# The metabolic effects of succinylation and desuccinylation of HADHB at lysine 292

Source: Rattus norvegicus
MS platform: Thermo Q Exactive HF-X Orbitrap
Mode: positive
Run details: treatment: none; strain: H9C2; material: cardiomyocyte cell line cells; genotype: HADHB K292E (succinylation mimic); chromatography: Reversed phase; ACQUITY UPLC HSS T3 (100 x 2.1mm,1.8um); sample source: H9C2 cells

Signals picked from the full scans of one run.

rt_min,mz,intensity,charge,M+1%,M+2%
3.34,521.9582,1.4e6,3,88,-
3.34,618.0725,1.4e6,-,-,-
3.34,457.6589,1.1e6,-,-,-
3.34,585.7838,1.1e6,-,-,-
3.34,457.8591,1.1e6,-,-,-
3.34,443.2546,1.1e6,-,-,-
3.34,392.4717,1.0e6,-,-,-
3.34,359.4479,1.0e6,-,-,-
3.34,478.5929,8.7e5,-,-,-
3.34,549.9665,7.6e5,-,-,-
3.34,724.1991,7.6e5,-,-,-
3.34,167.1543,7.4e5,-,-,-
3.34,709.6413,7.3e5,-,-,-
3.34,165.0912,7.0e5,-,-,-
3.34,348.4699,6.5e5,-,-,-
3.34,328.2336,6.2e5,-,-,-
3.35,170.1172,7.8e6,-,-,-
3.35,391.9716,6.8e6,-,-,-
3.35,719.4230,5.3e6,2,75,-
3.35,414.2425,4.5e6,3,56,-
3.35,210.1098,3.1e6,-,-,-
3.35,446.8559,3.0e6,-,-,-
3.35,558.3210,1.6e6,-,-,-
3.35,527.2940,1.5e6,2,58,-
3.35,743.7508,1.2e6,-,-,-
3.35,495.2392,1.1e6,-,-,-
3.35,368.5469,9.8e5,-,-,-
3.35,463.2580,6.7e5,-,-,-
3.35,575.1319,6.6e5,-,-,-
3.37,557.5686,5.2e6,2,84,-
3.37,142.1226,4.3e6,-,-,-
3.37,679.0518,2.3e6,3,156,-
3.37,169.0857,1.5e6,-,-,-
3.37,313.0259,1.2e6,-,-,-
3.37,381.1016,8.1e5,-,-,-
3.37,124.0590,6.5e5,-,-,-
3.37,307.5103,6.3e5,-,-,-
3.38,245.1865,2.5e6,-,-,-
3.38,169.1223,1.8e6,-,-,-
3.38,288.0690,1.7e6,2,37,-
3.38,743.4260,1.5e6,-,-,-
3.38,443.0020,8.4e5,-,-,-
3.38,91.5053,7.1e5,-,-,-
3.38,470.1583,7.0e5,-,-,-
3.39,733.4313,7.4e6,2,64,-
3.39,123.1169,2.7e6,-,-,-
3.39,107.0858,2.0e6,-,-,-
3.39,505.6130,1.4e6,3,122,-
3.39,633.5461,6.9e5,-,-,-
3.40,433.2455,6.1e6,1,24,-
3.40,341.6985,2.1e6,-,-,-
3.40,586.3214,1.9e6,-,-,-
3.40,580.0492,1.5e6,-,-,-
3.40,341.9501,1.3e6,-,-,-
3.40,503.3053,1.0e6,-,-,-
3.40,617.5257,9.7e5,-,-,-
3.40,617.3297,9.6e5,-,-,-
3.40,126.0918,9.1e5,-,-,-
3.40,370.2458,9.0e5,-,-,-
3.40,133.1015,6.7e5,-,-,-
3.40,90.0748,6.4e5,-,-,-
3.40,802.4482,6.4e5,-,-,-
3.42,520.3317,5.3e6,-,-,-
3.42,555.3217,3.4e6,2,57,-
3.42,579.8028,2.6e6,-,-,-
3.42,258.1161,8.3e5,-,-,-
3.42,106.0657,8.0e5,-,-,-
3.42,156.1385,6.1e5,-,-,-
3.43,438.1366,2.7e6,1,19,-
3.43,384.5357,1.2e6,-,-,-
3.43,403.2487,1.2e6,-,-,-
3.43,204.1235,8.3e5,-,-,-
3.44,585.2953,1.6e6,2,73,-
3.44,609.8480,1.4e6,2,62,-
3.44,579.2995,1.3e6,-,-,-
3.44,563.8061,1.0e6,-,-,-
3.44,170.0814,8.9e5,-,-,-
3.44,578.7319,8.4e5,-,-,-
3.44,437.2402,7.6e5,-,-,-
3.44,284.9722,7.0e5,-,-,-
3.45,514.2883,3.0e6,3,94,-
3.45,241.1090,2.2e6,-,-,-
3.45,128.1075,2.0e6,-,-,-
3.45,481.2119,1.4e6,-,-,-
3.45,472.2793,1.3e6,-,-,-
3.45,151.0325,7.3e5,-,-,-
3.47,407.2014,8.7e6,2,50,-
3.47,199.0945,2.6e6,-,-,-
3.47,671.5903,1.9e6,-,-,-
3.47,692.3696,1.7e6,3,65,-
3.47,692.1922,1.2e6,2,91,-
3.47,472.0297,1.2e6,-,-,-
3.47,837.7444,1.1e6,3,107,-
3.48,500.2783,1.5e6,3,58,-
3.48,692.5350,1.2e6,-,-,-
3.48,366.2035,1.1e6,-,-,-
3.48,826.3726,1.0e6,-,-,-
3.48,354.7058,9.2e5,-,-,-
3.48,515.2851,8.8e5,-,-,-
3.48,269.1361,7.6e5,-,-,-
3.48,83.0500,6.9e5,-,-,-
3.48,403.4478,6.0e5,-,-,-
3.49,395.4733,8.1e6,-,-,-
3.49,423.2314,3.2e6,2,31,-
3.49,395.9757,1.9e6,-,-,-
3.49,683.7210,1.9e6,3,102,-
3.49,423.5606,1.7e6,-,-,-
3.49,586.3125,1.0e6,2,77,-
3.49,486.2621,1.0e6,3,89,-
3.49,403.0477,7.7e5,-,-,-
3.49,236.9569,6.4e5,-,-,-
3.49,447.3463,5.9e5,-,-,-
3.50,533.3043,3.9e6,3,88,-
3.50,505.4934,2.5e6,-,-,-
3.50,144.9824,2.2e6,-,-,-
3.50,387.1435,2.2e6,-,-,-
3.50,526.6259,1.7e6,3,97,-
3.50,255.1207,1.1e6,-,-,-
3.50,525.2782,9.5e5,-,-,-
3.50,182.0323,6.8e5,-,-,-
3.50,531.5041,6.7e5,-,-,-
3.52,583.3027,3.8e6,2,43,-
3.52,621.3229,3.0e6,-,-,-
3.52,564.3587,2.8e6,1,23,-
3.52,557.8099,2.5e6,2,67,-
3.52,726.4330,2.2e6,2,93,-
3.52,505.2934,1.5e6,-,-,-
3.52,578.3226,1.4e6,-,-,-
3.52,468.2650,1.3e6,-,-,-
3.52,580.3043,1.3e6,2,47,-
3.52,149.1177,1.1e6,-,-,-
3.52,372.2584,8.6e5,-,-,-
3.52,145.0649,7.8e5,-,-,-
3.52,520.1403,7.5e5,-,-,-
3.52,588.8080,6.3e5,-,-,-
3.53,577.3226,6.5e6,3,101,-
3.53,583.0523,3.2e6,2,72,-
3.53,558.0574,2.8e6,2,42,-
3.53,640.3286,1.9e6,2,69,-
3.53,702.7719,1.4e6,-,-,-
3.53,602.3007,1.1e6,2,80,-
3.53,631.6161,9.2e5,-,-,-
3.53,491.5920,8.8e5,-,-,-
3.53,865.4748,7.9e5,2,95,-
3.53,88.2772,6.5e5,-,-,-
3.54,585.9810,2.7e6,-,-,-
3.54,525.6151,2.3e6,3,100,-
3.54,604.3231,1.7e6,-,-,-
3.54,505.6958,1.2e6,-,-,-
3.54,708.4048,1.0e6,-,-,-
3.54,199.1327,7.9e5,-,-,-
3.54,195.1002,7.6e5,-,-,-
3.54,129.1388,6.0e5,-,-,-
3.55,160.0430,3.8e6,-,-,-
3.55,585.4814,2.1e6,3,169,-
3.55,316.2242,1.9e6,-,-,-
3.55,740.4360,1.7e6,2,101,-
3.55,621.5648,1.5e6,-,-,-
3.55,713.5253,1.4e6,-,-,-
3.55,439.6367,1.4e6,-,-,-
3.55,702.9715,1.3e6,-,-,-
3.55,114.0377,1.3e6,-,-,-
3.55,177.1119,1.1e6,-,-,-
3.55,981.7710,9.7e5,3,96,-
3.55,702.3716,8.5e5,-,-,-
3.55,328.0110,6.4e5,-,-,-
3.57,705.8734,2.9e6,2,59,-
3.57,375.0992,2.1e6,-,-,-
3.57,335.1065,1.6e6,-,-,-
3.57,705.6239,1.6e6,2,124,-
3.57,604.8150,1.5e6,-,-,-
3.57,777.9410,1.3e6,-,-,-
3.57,713.3782,1.2e6,-,-,-
3.57,634.8661,9.6e5,-,-,-
3.57,439.8396,8.0e5,-,-,-
3.57,128.0531,6.8e5,-,-,-
3.57,100.0399,6.7e5,-,-,-
3.58,585.6475,3.5e6,2,50,-
3.58,702.5719,1.4e6,-,-,-
3.58,767.4140,1.3e6,3,126,-
3.58,710.3722,1.3e6,-,-,-
3.58,593.1572,6.1e5,-,-,-
3.59,658.3558,3.6e6,-,-,-
3.59,403.7179,2.8e6,-,-,-
3.59,403.9706,2.3e6,-,-,-
3.59,528.6322,2.2e6,3,92,-
3.59,767.5754,2.1e6,-,-,-
3.59,669.9669,1.7e6,-,-,-
3.59,155.1182,1.6e6,-,-,-
3.59,567.2964,1.5e6,-,-,-
3.59,152.0162,1.3e6,-,-,-
3.59,670.1682,1.3e6,-,-,-
3.59,577.8142,1.3e6,-,-,-
3.59,359.1344,1.2e6,-,-,-
3.59,212.1645,1.2e6,-,-,-
3.59,713.6666,9.6e5,-,-,-
3.59,433.5149,9.4e5,-,-,-
3.59,416.0949,7.6e5,-,-,-
3.61,658.0655,3.7e6,-,-,-
3.61,657.9217,2.1e6,-,-,-
